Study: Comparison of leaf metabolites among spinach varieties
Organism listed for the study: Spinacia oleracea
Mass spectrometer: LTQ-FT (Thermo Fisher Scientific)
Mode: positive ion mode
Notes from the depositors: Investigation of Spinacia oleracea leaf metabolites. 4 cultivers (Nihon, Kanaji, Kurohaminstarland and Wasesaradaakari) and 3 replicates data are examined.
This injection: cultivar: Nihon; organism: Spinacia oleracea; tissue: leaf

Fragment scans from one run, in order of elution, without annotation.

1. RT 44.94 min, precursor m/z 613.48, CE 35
261.31 59
313.30 50
335.26 71
337.25 99
355.46 67
447.54 79
448.36 88
457.29 55
461.49 73
475.39 130
489.30 109
501.27 62
503.42 300
515.39 66
517.33 107
521.49 530
531.39 73
539.45 246
543.45 77
557.35 94
577.45 91
595.45 999

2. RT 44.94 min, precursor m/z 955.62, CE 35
487.17 101
649.10 999
681.09 85
747.26 553
754.53 323
793.73 94
837.93 771
886.09 669

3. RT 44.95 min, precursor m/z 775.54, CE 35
308.46 51
377.17 49
385.26 41
463.44 51
497.43 72
557.65 38
613.60 999
616.37 48
622.86 59
625.56 48
633.79 158
637.77 41
685.59 75
697.60 107
701.80 58
703.44 88
708.21 44
721.24 85
739.28 165
745.38 55
753.87 53
757.28 520

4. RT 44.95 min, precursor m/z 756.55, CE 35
301.37 54
321.10 40
432.03 132
476.44 767
494.35 675
501.25 60
502.46 999
545.38 132
573.41 156
601.26 129
601.98 129
615.64 40
652.38 117
664.87 109
680.20 102
681.61 134
737.69 204
738.46 120
740.89 107

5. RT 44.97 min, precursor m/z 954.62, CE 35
309.22 210
504.13 145
698.38 106
795.46 804
861.38 999

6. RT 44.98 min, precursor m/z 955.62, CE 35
613.54 157
623.38 326
710.10 277
901.63 999
909.70 462

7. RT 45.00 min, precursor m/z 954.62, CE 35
346.46 999
435.63 904
460.04 626
504.36 323
613.33 365
659.39 142
700.42 841
743.74 530
824.73 253
908.35 855
936.79 432

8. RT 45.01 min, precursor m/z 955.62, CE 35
580.24 352
699.55 165
807.83 102
822.42 429
877.17 527
895.35 65
909.21 315
923.50 109
938.63 999

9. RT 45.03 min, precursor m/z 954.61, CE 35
375.22 165
496.39 747
582.65 999
681.12 446
711.76 955

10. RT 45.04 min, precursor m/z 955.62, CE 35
274.29 632
351.32 999
526.31 252
657.24 254
884.32 591

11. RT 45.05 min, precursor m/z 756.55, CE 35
249.12 29
307.44 111
353.47 37
369.40 84
431.28 32
443.39 23
476.35 325
479.27 117
494.35 435
502.31 999
520.20 49
543.47 132
544.99 73
573.65 179
587.09 127
594.49 171
597.20 34
601.48 281
659.72 27
693.68 78
694.54 34
737.97 50

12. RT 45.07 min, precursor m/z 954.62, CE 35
570.82 999
576.24 145
595.29 168
613.10 192
613.92 380
842.20 186
858.53 439
936.90 216
